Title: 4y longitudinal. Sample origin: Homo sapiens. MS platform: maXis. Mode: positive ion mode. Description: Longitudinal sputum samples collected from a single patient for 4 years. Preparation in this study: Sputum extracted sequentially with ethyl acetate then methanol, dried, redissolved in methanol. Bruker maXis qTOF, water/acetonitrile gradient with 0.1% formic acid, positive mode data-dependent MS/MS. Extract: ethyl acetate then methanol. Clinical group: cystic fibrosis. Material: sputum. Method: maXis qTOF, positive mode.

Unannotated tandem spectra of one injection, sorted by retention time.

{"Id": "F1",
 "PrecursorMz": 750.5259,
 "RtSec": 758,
 "peak_mz": [361.2729, 387.2887, 748.5216, 390.2785, 362.2752, 164.0087, 184.0717, 705.4750, 109.0996, 119.0866],
 "height": [100, 46, 33, 32, 31, 31, 21, 20, 20, 19]}

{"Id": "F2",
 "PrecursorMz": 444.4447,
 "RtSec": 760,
 "peak_mz": [315.1941, 148.0906, 361.2031, 237.1188, 281.0460, 286.1960, 319.2347, 321.1274, 132.9869, 295.2167],
 "height": [100, 96, 90, 69, 68, 68, 68, 66, 61, 57]}

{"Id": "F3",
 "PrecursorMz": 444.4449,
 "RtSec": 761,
 "peak_mz": [401.2258, 135.0055, 102.0724, 91.0531, 114.8900, 121.0640, 441.1219, 232.1032, 218.1842, 442.4142],
 "height": [100, 97, 92, 86, 63, 63, 62, 60, 57, 56]}

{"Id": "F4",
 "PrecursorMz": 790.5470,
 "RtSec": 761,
 "peak_mz": [184.0743, 146.9819, 522.5918, 125.0851, 730.4891, 164.0102, 124.0853, 339.0839, 96.0958, 185.0706],
 "height": [100, 21, 19, 13, 12, 11, 11, 10, 10, 10]}

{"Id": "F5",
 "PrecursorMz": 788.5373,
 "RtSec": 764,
 "peak_mz": [184.0748, 186.0781, 185.0810, 730.4686, 522.6044, 146.9793, 605.4863, 729.4773, 606.4946, 200.1529],
 "height": [100, 24, 23, 22, 17, 16, 14, 13, 13, 12]}

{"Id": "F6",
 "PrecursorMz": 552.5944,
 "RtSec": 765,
 "peak_mz": [282.3143, 254.2852, 284.2915, 550.6227, 255.2858, 226.2531, 283.3203, 268.2968, 482.5261, 520.5821],
 "height": [100, 81, 33, 32, 31, 31, 28, 25, 21, 19]}

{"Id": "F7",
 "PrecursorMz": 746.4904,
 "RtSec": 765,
 "peak_mz": [361.2722, 164.0082, 601.5112, 585.5298, 744.4890, 603.5254, 602.5227, 364.2559, 705.4725, 367.2942],
 "height": [100, 99, 66, 65, 60, 57, 55, 54, 52, 51]}

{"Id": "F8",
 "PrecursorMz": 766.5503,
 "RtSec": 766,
 "peak_mz": [184.0745, 101.0697, 146.9866, 246.0626, 285.2252, 165.1138, 363.3040, 191.1781, 275.1677, 184.0054],
 "height": [100, 12, 11, 7, 7, 7, 7, 6, 6, 6]}

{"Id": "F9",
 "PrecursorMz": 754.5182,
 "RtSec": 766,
 "peak_mz": [184.0732, 695.4607, 146.9830, 696.4630, 571.4692, 611.5391, 305.2827, 387.2915, 390.2779, 612.5314],
 "height": [100, 45, 37, 29, 28, 24, 24, 22, 20, 19]}

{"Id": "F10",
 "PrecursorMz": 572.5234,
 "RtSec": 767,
 "peak_mz": [247.1428, 135.0009, 286.3174, 305.2456, 472.9765, 357.2805, 291.1928, 309.0823, 224.8663, 570.5028],
 "height": [100, 95, 90, 84, 82, 77, 74, 71, 70, 70]}

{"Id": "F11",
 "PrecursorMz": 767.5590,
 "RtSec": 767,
 "peak_mz": [184.0731, 185.0783, 709.4703, 378.2710, 705.4775, 164.0111, 523.6122, 101.0744, 107.0904, 247.1334],
 "height": [100, 14, 9, 8, 8, 7, 7, 7, 7, 7]}

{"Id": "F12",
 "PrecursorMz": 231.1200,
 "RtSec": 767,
 "peak_mz": [148.0863, 149.0707, 149.0911, 121.0815, 108.0679, 202.1378, 186.1069, 107.0637, 172.0902, 148.0618],
 "height": [100, 36, 25, 18, 17, 16, 15, 14, 14, 14]}

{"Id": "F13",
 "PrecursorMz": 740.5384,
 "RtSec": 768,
 "peak_mz": [184.0729, 681.4901, 185.0751, 361.2712, 678.4389, 362.2930, 738.5452, 171.1075, 390.3329, 680.5038],
 "height": [100, 20, 15, 14, 13, 13, 12, 12, 11, 11]}

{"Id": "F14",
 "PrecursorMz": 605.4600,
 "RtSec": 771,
 "peak_mz": [383.3160, 405.2946, 183.1730, 461.3656, 384.3153, 411.3482, 603.4149, 406.3066, 433.3396, 603.5041],
 "height": [100, 98, 95, 63, 58, 56, 54, 46, 44, 42]}

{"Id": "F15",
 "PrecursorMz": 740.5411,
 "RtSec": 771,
 "peak_mz": [184.0743, 146.9825, 185.0777, 216.9205, 378.2747, 533.4899, 681.4379, 682.4863, 679.4800, 680.4986],
 "height": [100, 14, 12, 12, 10, 8, 8, 8, 8, 8]}

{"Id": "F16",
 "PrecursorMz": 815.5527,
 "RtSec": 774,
 "peak_mz": [184.0749, 755.4955, 522.5936, 756.4939, 631.5031, 813.6315, 124.0975, 758.5686, 754.5206, 632.4971],
 "height": [100, 23, 18, 12, 11, 11, 9, 9, 9, 8]}

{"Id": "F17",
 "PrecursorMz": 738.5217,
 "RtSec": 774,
 "peak_mz": [184.0733, 146.9819, 185.0780, 680.4967, 361.2733, 186.0762, 378.2711, 175.1177, 443.2292, 175.0388],
 "height": [100, 22, 17, 15, 13, 12, 10, 10, 9, 9]}

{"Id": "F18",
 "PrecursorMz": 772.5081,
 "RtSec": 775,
 "peak_mz": [184.0725, 164.0089, 729.4905, 185.0760, 145.9992, 770.5161, 631.5010, 361.2755, 146.9832, 732.5460],
 "height": [100, 61, 33, 28, 23, 17, 16, 14, 13, 13]}

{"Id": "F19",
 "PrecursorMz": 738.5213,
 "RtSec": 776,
 "peak_mz": [184.0741, 361.2719, 186.0786, 679.4699, 146.9808, 293.2799, 601.5071, 725.5633, 185.0795, 680.4669],
 "height": [100, 28, 27, 16, 13, 13, 10, 10, 9, 9]}

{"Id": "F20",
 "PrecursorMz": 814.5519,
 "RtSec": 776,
 "peak_mz": [184.0738, 755.4999, 758.5646, 756.5391, 754.5413, 146.9836, 182.9766, 812.5355, 754.4736, 186.0746],
 "height": [100, 20, 18, 17, 16, 14, 11, 11, 10, 10]}

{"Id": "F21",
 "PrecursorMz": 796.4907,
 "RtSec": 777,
 "peak_mz": [184.0752, 728.5162, 164.0132, 729.5188, 755.5045, 794.5052, 177.1259, 186.0786, 89.0607, 188.0107],
 "height": [100, 25, 22, 12, 11, 11, 11, 11, 11, 11]}

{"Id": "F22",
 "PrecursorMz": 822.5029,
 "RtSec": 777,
 "peak_mz": [184.0722, 754.5342, 522.6003, 695.4611, 185.0796, 766.5681, 820.5142, 648.5108, 524.2853, 363.3118],
 "height": [100, 33, 33, 28, 23, 17, 17, 16, 14, 13]}

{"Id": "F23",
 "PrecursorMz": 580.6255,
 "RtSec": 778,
 "peak_mz": [254.2848, 282.3156, 493.5513, 492.5473, 255.2928, 268.3008, 283.3184, 338.3837, 280.2985, 282.2375],
 "height": [100, 92, 28, 18, 18, 16, 13, 11, 10, 9]}

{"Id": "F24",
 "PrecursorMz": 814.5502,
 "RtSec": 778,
 "peak_mz": [184.0733, 758.5630, 755.5106, 754.5285, 756.5529, 759.5651, 351.7135, 185.0772, 183.9082, 695.4731],
 "height": [100, 14, 14, 10, 10, 9, 9, 9, 8, 7]}

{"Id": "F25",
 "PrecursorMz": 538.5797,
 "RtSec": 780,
 "peak_mz": [282.3143, 254.2849, 492.5524, 482.5286, 535.3072, 270.3089, 159.0715, 324.3534, 536.6204, 536.3318],
 "height": [100, 79, 32, 28, 26, 19, 16, 16, 16, 15]}

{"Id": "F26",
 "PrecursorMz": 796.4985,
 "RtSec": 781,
 "peak_mz": [184.0743, 164.0052, 146.9823, 728.5226, 669.4365, 385.2933, 255.1207, 737.4507, 185.0777, 215.1260],
 "height": [100, 23, 18, 18, 13, 12, 11, 11, 11, 11]}

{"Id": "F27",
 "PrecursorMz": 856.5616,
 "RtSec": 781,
 "peak_mz": [184.0739, 797.5093, 798.5020, 432.2597, 185.0775, 319.1677, 795.4978, 305.9820, 216.9907, 146.9799],
 "height": [100, 33, 23, 21, 21, 18, 18, 17, 17, 16]}

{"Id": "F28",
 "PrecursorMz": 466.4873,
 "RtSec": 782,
 "peak_mz": [242.2545, 373.2355, 253.2439, 270.2830, 422.8038, 243.2492, 214.2141, 380.2051, 256.8192, 150.0888],
 "height": [100, 91, 78, 69, 69, 60, 54, 54, 50, 47]}

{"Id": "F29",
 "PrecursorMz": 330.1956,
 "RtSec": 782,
 "peak_mz": [165.1120, 124.0872, 148.0880, 160.1088, 149.0893, 149.0705, 190.1402, 231.1227, 230.0087, 107.0677],
 "height": [100, 97, 50, 36, 32, 29, 29, 25, 24, 23]}

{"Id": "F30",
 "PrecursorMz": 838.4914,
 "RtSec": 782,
 "peak_mz": [184.0740, 780.5500, 781.5480, 781.5032, 657.5264, 185.0739, 522.5842, 397.2490, 165.0038, 194.1088],
 "height": [100, 48, 27, 23, 19, 18, 17, 17, 16, 16]}

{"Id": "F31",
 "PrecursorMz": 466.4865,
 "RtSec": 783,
 "peak_mz": [172.1180, 214.2142, 270.2915, 187.0657, 242.2547, 440.3582, 270.1411, 346.1134, 461.0787, 173.9777],
 "height": [100, 91, 90, 85, 84, 80, 74, 73, 72, 71]}

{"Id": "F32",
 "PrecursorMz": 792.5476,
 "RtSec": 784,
 "peak_mz": [184.0734, 731.4846, 789.5539, 185.0726, 146.9828, 732.5424, 729.4812, 780.5416, 721.4750, 730.4879],
 "height": [100, 11, 11, 10, 9, 9, 8, 8, 8, 7]}

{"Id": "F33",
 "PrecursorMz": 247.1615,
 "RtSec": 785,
 "peak_mz": [124.0865, 148.0851, 125.0913, 165.1133, 107.0604, 136.0890, 149.0894, 131.0885, 123.0586, 181.0933],
 "height": [100, 17, 15, 15, 14, 11, 10, 5, 5, 5]}

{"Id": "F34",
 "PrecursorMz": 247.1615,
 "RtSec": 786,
 "peak_mz": [124.0867, 148.0875, 107.0604, 125.0919, 165.1117, 149.0870, 147.0930, 105.0446, 131.9936, 123.0783],
 "height": [100, 22, 13, 11, 7, 7, 4, 3, 3, 3]}

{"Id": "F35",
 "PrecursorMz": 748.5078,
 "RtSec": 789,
 "peak_mz": [164.0085, 361.2729, 705.4805, 387.2878, 184.0733, 607.4996, 703.4647, 359.2544, 392.2977, 269.2246],
 "height": [100, 78, 55, 50, 42, 25, 25, 24, 19, 17]}

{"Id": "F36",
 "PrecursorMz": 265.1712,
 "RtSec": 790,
 "peak_mz": [165.1128, 148.0872, 124.0872, 166.0965, 125.0737, 107.0609, 149.0886, 101.0723, 151.0841, 204.0586],
 "height": [100, 65, 43, 24, 23, 22, 17, 11, 11, 10]}

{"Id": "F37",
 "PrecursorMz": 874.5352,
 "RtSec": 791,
 "peak_mz": [806.5660, 184.0722, 780.5523, 804.5542, 146.9816, 807.5660, 664.7719, 805.5741, 808.5786, 406.8724],
 "height": [100, 51, 31, 25, 25, 24, 19, 19, 15, 15]}

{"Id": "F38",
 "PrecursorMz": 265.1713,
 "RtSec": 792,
 "peak_mz": [148.0864, 165.1133, 124.0875, 107.0618, 149.0872, 125.0697, 166.0993, 166.1166, 207.1229, 243.0766],
 "height": [100, 99, 22, 18, 16, 14, 14, 12, 11, 10]}

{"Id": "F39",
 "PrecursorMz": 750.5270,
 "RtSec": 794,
 "peak_mz": [184.0717, 361.2723, 387.2843, 359.2573, 611.5357, 337.2702, 360.2602, 164.0087, 203.1852, 612.5427],
 "height": [100, 88, 61, 41, 35, 31, 23, 23, 23, 22]}

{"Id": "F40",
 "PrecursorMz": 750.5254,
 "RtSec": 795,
 "peak_mz": [611.5369, 387.2860, 361.2747, 184.0717, 164.0100, 390.2766, 337.2670, 359.2550, 612.5433, 362.2794],
 "height": [100, 76, 73, 60, 47, 43, 38, 38, 36, 33]}

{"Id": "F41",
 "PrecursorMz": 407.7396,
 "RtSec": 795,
 "peak_mz": [184.0714, 321.2224, 337.1713, 124.0856, 171.0314, 174.9872, 213.0178, 195.0410, 217.0371, 163.0175],
 "height": [100, 66, 54, 41, 39, 38, 33, 32, 32, 31]}

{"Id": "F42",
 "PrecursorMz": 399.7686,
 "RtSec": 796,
 "peak_mz": [337.2031, 355.2148, 184.0726, 338.2087, 319.1934, 296.2928, 331.2160, 321.2280, 360.2191, 337.2475],
 "height": [100, 35, 25, 24, 20, 19, 15, 12, 11, 10]}

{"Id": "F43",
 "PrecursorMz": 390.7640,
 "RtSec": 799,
 "peak_mz": [321.2259, 339.2381, 322.2246, 303.2168, 333.2469, 323.2250, 340.2384, 342.2334, 379.7853, 372.2727],
 "height": [100, 51, 46, 31, 25, 22, 19, 19, 18, 18]}

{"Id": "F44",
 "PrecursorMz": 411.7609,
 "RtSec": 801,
 "peak_mz": [321.2247, 339.2350, 337.2044, 303.2134, 322.2272, 340.2390, 163.0155, 357.2474, 323.2254, 362.2486],
 "height": [100, 71, 52, 41, 31, 31, 21, 18, 16, 14]}

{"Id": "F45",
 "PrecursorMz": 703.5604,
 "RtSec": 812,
 "peak_mz": [184.0728, 134.0663, 534.3737, 556.2226, 674.1694, 185.0752, 240.1311, 342.1613, 125.0007, 232.9208],
 "height": [100, 12, 12, 11, 11, 11, 11, 11, 10, 10]}

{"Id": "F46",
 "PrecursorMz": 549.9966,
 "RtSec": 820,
 "peak_mz": [115.9585, 133.9701, 453.9659, 510.9787, 157.9868, 95.0106, 124.0792, 156.9876, 510.4865, 131.9721],
 "height": [100, 36, 27, 24, 21, 18, 18, 17, 17, 16]}

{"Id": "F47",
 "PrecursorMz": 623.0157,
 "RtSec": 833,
 "peak_mz": [477.9795, 116.9662, 320.8488, 425.8537, 457.3062, 389.9619, 415.9740, 393.9613, 392.0378, 558.0227],
 "height": [100, 93, 88, 84, 84, 83, 77, 74, 71, 69]}

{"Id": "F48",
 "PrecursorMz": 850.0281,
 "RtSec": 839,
 "peak_mz": [808.0008, 808.9974, 810.0344, 808.1341, 319.0065, 431.9437, 807.8911, 718.6699, 133.1058, 808.4676],
 "height": [100, 15, 13, 12, 11, 11, 10, 10, 9, 9]}
